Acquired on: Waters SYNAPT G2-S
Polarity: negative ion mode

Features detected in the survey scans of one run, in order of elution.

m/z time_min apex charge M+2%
178.051 9.37 6.2e2 - -
772.516 9.37 4.0e2 - -
254.918 9.37 3.0e2 - -
429.157 9.38 1.9e3 1 -
663.270 9.38 3.4e2 - -
271.227 9.40 4.8e3 - -
339.213 9.40 6.9e2 - -
429.261 9.42 5.1e3 1 -
227.201 9.42 1.8e3 - -
325.131 9.42 1.8e3 - -
355.119 9.42 4.8e2 - -
427.176 9.43 1.6e3 - -
299.258 9.43 1.2e3 - -
381.171 9.45 5.4e2 - -
449.324 9.45 3.8e2 - -
377.270 9.47 4.5e2 - -
180.973 9.47 3.3e2 - -
351.146 9.49 2.3e3 1 -
321.204 9.49 8.7e2 - -
297.241 9.49 8.0e2 - -
419.203 9.49 5.6e2 - -
248.960 9.49 3.9e2 - -
409.236 9.49 3.9e2 - -
187.097 9.49 3.7e2 - -
153.019 9.50 7.0e2 - -
381.134 9.50 6.9e2 - -
597.288 9.50 4.6e2 - -
204.981 9.50 4.4e2 - -
431.150 9.50 3.8e2 - -
416.226 9.52 3.2e2 - -
355.156 9.55 4.1e3 - -
383.187 9.55 2.1e3 - -
552.249 9.55 4.4e2 - -
822.560 9.55 3.0e2 - -
826.554 9.57 3.5e2 - -
283.109 9.58 5.2e2 - -
361.147 9.58 4.4e2 - -
172.098 9.58 3.2e2 - -
377.161 9.60 4.8e3 - -
347.218 9.60 3.7e3 - -
365.231 9.60 2.5e3 1 -
347.184 9.60 2.2e3 1 -
407.150 9.60 1.8e3 - -
285.115 9.60 1.0e3 1 -
551.244 9.60 9.8e2 - -
263.059 9.60 6.9e2 - -
136.892 9.60 6.4e2 - -
435.202 9.60 5.6e2 - -
484.271 9.60 4.6e2 1 -
415.245 9.62 2.7e3 - -
367.263 9.62 8.2e2 - -
303.160 9.62 3.9e2 - -
209.079 9.63 3.0e2 - -
327.125 9.65 1.5e3 - -
188.986 9.65 5.3e2 - -
433.330 9.67 6.5e2 - -
413.267 9.69 2.2e3 - -
339.146 9.69 1.3e3 - -
241.217 9.69 3.4e2 - -
429.192 9.69 3.3e2 - -
369.172 9.70 8.3e2 1 -
457.313 9.70 6.5e2 - -
405.171 9.73 6.8e2 - -
365.164 9.75 4.4e2 - -
267.232 9.75 4.2e2 - -
299.259 9.75 3.0e2 - -
415.223 9.77 9.3e2 - -
529.061 9.77 6.2e2 - -
377.270 9.77 5.2e2 - -
339.200 9.77 3.0e2 - -
328.130 9.80 3.1e2 - -
299.093 9.82 3.1e2 - -
253.050 9.82 2.9e2 - -
596.287 9.83 8.2e2 - -
772.521 9.85 6.1e2 - -
431.189 9.87 1.5e3 1 29
118.925 9.87 6.1e2 - -
432.188 9.87 4.4e2 - -
434.237 9.89 6.4e2 - -
485.344 9.89 4.4e2 - -
437.218 9.89 4.2e2 - -
128.929 9.89 3.4e2 - -
383.187 9.91 4.2e3 1 -
381.193 9.91 3.9e2 - -
194.906 9.93 8.1e2 - -
860.573 9.93 6.3e2 1 -
555.038 9.95 3.1e2 - -
299.258 9.97 5.9e2 - -
248.105 9.97 4.7e2 - -
491.354 9.97 3.1e2 - -
773.523 9.97 3.1e2 - -
255.232 9.98 4.9e3 - -
353.161 9.98 3.7e3 - -
695.317 9.98 1.9e3 - -
383.151 9.98 1.5e3 - -
483.269 9.98 1.4e3 1 -
433.233 10.00 2.5e3 - -
657.335 10.00 2.2e3 1 9
385.162 10.00 9.4e2 - -
499.362 10.00 5.4e2 1 -
349.233 10.02 1.7e3 - -
721.333 10.02 1.7e3 1 8
402.148 10.02 3.8e2 - -
435.206 10.02 3.4e2 - -
114.934 10.02 3.1e2 - -
379.177 10.03 3.1e3 1 -
409.167 10.03 7.7e2 - -
117.929 10.05 7.1e2 - -
118.927 10.05 3.2e2 - -
116.928 10.07 4.4e3 - -
309.099 10.07 6.9e2 - -
772.525 10.07 4.0e2 - -
200.859 10.10 1.2e3 - -
341.141 10.10 8.0e2 - -
327.126 10.11 6.7e2 - -
529.067 10.11 4.1e2 - -
342.142 10.11 3.9e2 - -
434.187 10.11 3.3e2 - -
280.972 10.13 3.4e2 - -
501.220 10.13 3.0e2 - -
134.895 10.15 1.6e3 - -
216.853 10.15 1.3e3 - -
136.892 10.15 7.7e2 - -
218.986 10.15 3.4e2 - -
199.851 10.17 5.1e2 - -
217.854 10.17 4.4e2 - -
244.975 10.17 4.2e2 - -
256.846 10.17 3.5e2 - -
407.188 10.18 2.0e3 1 -
353.141 10.18 1.2e3 1 -
201.859 10.18 4.2e2 - -
357.161 10.20 6.1e2 - -
437.219 10.22 5.0e2 - -
348.998 10.22 4.3e2 - -
776.546 10.22 3.7e2 - -
144.923 10.28 1.1e3 - -
595.285 10.30 7.6e2 - -
936.508 10.30 5.0e2 - -
187.097 10.31 3.5e2 - -
222.841 10.31 3.4e2 - -
200.994 10.33 3.5e2 - -
399.176 10.33 3.2e2 - -
862.587 10.35 2.9e3 1 20
395.187 10.35 8.7e2 - -
669.452 10.35 8.2e2 - -
802.568 10.35 4.2e2 1 -
129.976 10.35 3.5e2 - -
988.516 10.35 3.3e2 - -
685.366 10.37 8.3e2 1 -
529.062 10.37 4.7e2 - -
904.561 10.38 1.4e3 1 -
908.502 10.38 1.0e3 - -
826.553 10.38 4.5e2 1 82
853.562 10.38 3.2e2 - -
826.542 10.40 4.8e2 - -
972.545 10.40 3.3e2 - -
936.498 10.42 8.6e2 - -
405.064 10.42 5.9e2 - -
238.835 10.42 5.9e2 - -
385.191 10.42 4.7e2 - -
839.583 10.42 4.5e2 - -
972.555 10.42 3.2e2 - -
1004.489 10.42 3.1e2 - -
429.075 10.42 3.0e2 - -
776.553 10.43 1.9e3 1 12
920.535 10.43 9.2e2 1 -
909.506 10.43 6.0e2 1 -
433.059 10.43 3.2e2 - -
188.986 10.43 3.1e2 - -
333.134 10.46 1.5e3 1 -
349.108 10.46 3.9e2 - -
268.151 10.46 3.8e2 - -
350.124 10.46 3.2e2 - -
366.072 10.46 3.1e2 - -
827.544 10.46 3.0e2 - -
365.071 10.48 7.5e2 - -
937.502 10.48 5.9e2 - -
353.161 10.48 3.2e2 - -
379.267 10.48 3.0e2 - -
323.105 10.50 3.2e2 - -
988.522 10.50 3.0e2 - -
307.157 10.53 3.2e2 - -
905.571 10.58 5.0e2 - -
908.508 10.58 4.3e2 - -
118.924 10.60 3.6e2 - -
207.994 10.65 4.9e2 - -
342.146 10.65 2.9e2 - -
453.391 10.66 4.7e2 - -
381.193 10.68 3.0e3 1 -
283.263 10.68 2.5e3 - -
411.182 10.68 9.2e2 - -
864.601 10.68 3.3e2 - -
409.309 10.70 4.0e3 1 -
409.202 10.70 1.6e3 1 -
422.980 10.75 6.0e2 - -
377.160 10.77 9.1e2 1 -
118.925 10.77 4.6e2 - -
409.098 10.78 3.3e2 - -
279.163 10.83 4.0e3 1 5
365.139 10.83 4.0e2 - -
599.316 10.83 3.5e2 - -
905.567 10.83 3.4e2 - -
777.551 10.86 4.4e2 - -
322.176 10.90 9.7e2 - -
389.160 10.93 4.0e2 - -
321.173 10.95 5.0e3 - -
438.973 10.95 3.1e2 - -
421.184 10.97 5.7e2 - -
118.926 10.97 4.0e2 - -
422.223 10.97 3.7e2 - -
323.169 10.97 3.4e2 - -
467.280 11.03 8.9e2 1 -
200.994 11.05 5.0e2 - -
777.550 11.05 3.3e2 - -
218.985 11.05 3.3e2 - -
180.973 11.05 3.0e2 - -
397.224 11.10 5.2e3 1 -
397.203 11.10 7.1e2 - -
521.148 11.10 4.7e2 1 -
539.037 11.10 3.7e2 - -
904.559 11.10 3.7e2 - -
505.185 11.10 3.6e2 1 -
489.210 11.11 1.3e3 1 -
465.210 11.11 5.7e2 - -
776.556 11.11 5.0e2 - -
497.147 11.11 3.1e2 - -
323.188 11.13 1.4e3 1 -
351.136 11.13 5.0e2 - -
361.165 11.15 1.9e3 1 -
393.103 11.15 5.3e2 - -
379.154 11.17 9.9e2 - -
377.138 11.17 3.8e2 - -
378.154 11.17 2.9e2 - -
441.250 11.19 2.8e3 1 -
100.934 11.19 1.2e3 - -
486.278 11.19 5.5e2 - -
183.012 11.25 4.5e2 - -
380.159 11.25 3.2e2 - -
485.276 11.26 1.6e3 - -
529.301 11.26 9.1e2 1 -
529.061 11.26 3.9e2 1 -
802.551 11.26 3.6e2 - -
828.567 11.26 3.1e2 - -
573.326 11.28 4.3e2 - -
313.171 11.28 4.1e2 - -
354.143 11.30 3.9e2 - -
367.214 11.33 1.0e3 1 -
476.276 11.39 3.9e2 - -
193.087 11.43 4.8e2 - -
776.488 11.45 5.3e2 1 -
357.158 11.46 3.0e2 - -
397.330 11.48 1.3e3 - -
497.257 11.50 5.2e2 - -
405.188 11.50 3.7e2 - -
411.239 11.51 6.7e2 1 -
667.511 11.51 3.8e2 - -
307.194 11.53 1.7e3 - -
405.192 11.56 5.3e2 - -
320.034 11.56 3.5e2 - -
333.007 11.58 3.0e2 - -
326.186 11.59 2.9e3 - -
297.150 11.59 4.0e2 - -
411.219 11.61 1.7e3 1 -
393.170 11.65 1.1e3 - -
327.178 11.66 5.7e2 - -
327.190 11.66 4.5e2 - -
306.919 11.66 3.1e2 - -
117.929 11.68 3.2e2 - -
327.183 11.70 9.5e2 1 -
248.960 11.70 6.2e2 - -
204.981 11.78 3.6e2 - -
381.230 11.79 3.3e3 1 -
362.235 11.81 3.9e2 - -
168.989 11.83 4.2e2 - -
353.031 11.85 3.3e2 - -
440.948 11.85 2.9e2 - -
411.347 11.86 5.7e2 - -
316.945 11.93 5.0e2 - -
349.204 11.94 4.7e2 - -
144.046 11.94 3.6e2 - -
481.295 11.94 3.6e2 - -
322.046 11.96 3.8e2 - -
166.001 11.98 5.4e2 - -
193.087 11.98 5.0e2 - -
186.929 11.98 3.2e2 - -
425.256 11.99 1.6e3 1 -
321.209 12.03 2.5e3 1 -
351.219 12.03 5.2e2 - -
354.143 12.03 4.1e2 - -
379.158 12.03 3.8e2 - -
218.986 12.03 3.3e2 - -
491.358 12.05 3.0e2 - -
200.999 12.08 6.2e2 - -
322.045 12.08 5.3e2 - -
381.174 12.08 5.2e2 - -
454.945 12.13 4.2e2 - -
369.172 12.13 4.2e2 - -
681.525 12.13 3.0e2 - -
469.280 12.18 5.6e2 - -
183.003 12.18 3.3e2 - -
200.996 12.21 9.7e2 - -
307.192 12.23 3.2e2 - -
213.016 12.23 3.1e2 - -
417.241 12.25 3.9e2 - -
214.478 12.26 3.7e2 - -
439.961 12.29 5.1e2 - -
513.306 12.29 3.4e2 - -
395.243 12.29 3.0e2 - -
382.175 12.31 3.2e2 - -
391.223 12.33 1.2e3 - -
339.198 12.34 4.0e3 - -
180.973 12.34 5.1e2 - -
341.196 12.34 3.7e2 - -
407.185 12.36 3.8e2 - -
118.925 12.39 3.5e2 - -
335.225 12.39 3.3e2 - -
231.013 12.39 3.2e2 - -
481.296 12.41 4.1e2 - -
340.201 12.43 8.9e2 - -
392.226 12.43 3.2e2 - -
507.268 12.45 5.6e2 - -
640.621 12.45 3.7e2 - -
297.151 12.47 3.5e2 - -
365.234 12.49 5.1e2 - -
417.238 12.51 3.5e2 - -
269.044 12.56 3.2e2 - -
255.232 12.59 4.1e2 - -
215.994 12.59 3.0e2 - -
160.018 12.61 6.6e2 - -
128.929 12.66 4.3e2 - -
117.929 12.66 3.7e2 - -
424.978 12.67 3.6e2 - -
425.360 12.69 1.9e3 - -
525.282 12.69 6.4e2 - -
238.931 12.69 3.5e2 - -
326.187 12.71 3.8e2 - -
369.172 12.73 3.9e2 - -
357.159 12.73 3.4e2 - -
299.094 12.73 3.1e2 - -
264.933 12.78 4.7e2 - -
440.955 12.78 3.9e2 - -
279.163 12.79 4.0e2 - -
491.356 12.79 3.7e2 - -
836.571 12.81 4.8e2 - -
555.039 12.84 3.7e2 1 -
865.487 12.84 3.5e2 - -
208.992 12.86 3.6e2 - -
555.282 12.86 3.5e2 - -
201.496 12.89 3.6e2 - -
439.249 12.91 9.4e2 - -
409.260 12.91 3.4e2 - -
214.478 12.94 3.4e2 - -
695.540 12.96 4.9e2 - -
187.097 12.96 4.0e2 - -
266.148 13.04 4.4e2 - -
367.157 13.06 3.4e2 - -
208.495 13.11 4.3e2 - -
379.157 13.11 3.1e2 - -
157.011 13.14 4.5e2 - -
384.190 13.16 8.1e2 - -
341.141 13.16 7.1e2 - -
465.301 13.16 3.7e2 - -
483.269 13.16 3.2e2 - -
377.243 13.16 3.0e2 - -
382.174 13.18 3.1e2 - -
439.377 13.22 5.4e2 - -
337.204 13.22 4.6e2 - -
865.494 13.24 7.3e2 1 -
218.986 13.24 3.6e2 - -
271.063 13.24 3.3e2 - -
149.994 13.26 3.2e2 - -
200.986 13.27 1.7e3 - -
214.476 13.27 9.7e2 - -
452.987 13.27 8.7e2 - -
135.971 13.27 7.1e2 - -
214.965 13.27 6.8e2 - -
289.973 13.27 6.3e2 - -
146.966 13.27 5.2e2 - -
296.946 13.27 5.2e2 - -
168.989 13.27 4.1e2 - -
144.045 13.27 4.0e2 - -
270.931 13.27 3.7e2 - -
506.939 13.27 3.7e2 - -
529.063 13.27 3.6e2 - -
199.007 13.29 5.1e3 - -
454.969 13.29 5.1e3 - -
349.001 13.29 5.0e3 - -
215.002 13.29 4.8e3 - -
336.029 13.29 4.6e3 - -
258.991 13.29 4.6e3 - -
383.079 13.29 4.3e3 - -
166.000 13.29 4.1e3 2 -
470.943 13.29 3.7e3 1 -
231.015 13.29 3.6e3 - -
268.037 13.29 3.4e3 - -
269.043 13.29 3.1e3 - -
416.993 13.29 3.0e3 - -
418.025 13.29 2.9e3 - -
333.006 13.29 2.9e3 - -
206.985 13.29 2.7e3 - -
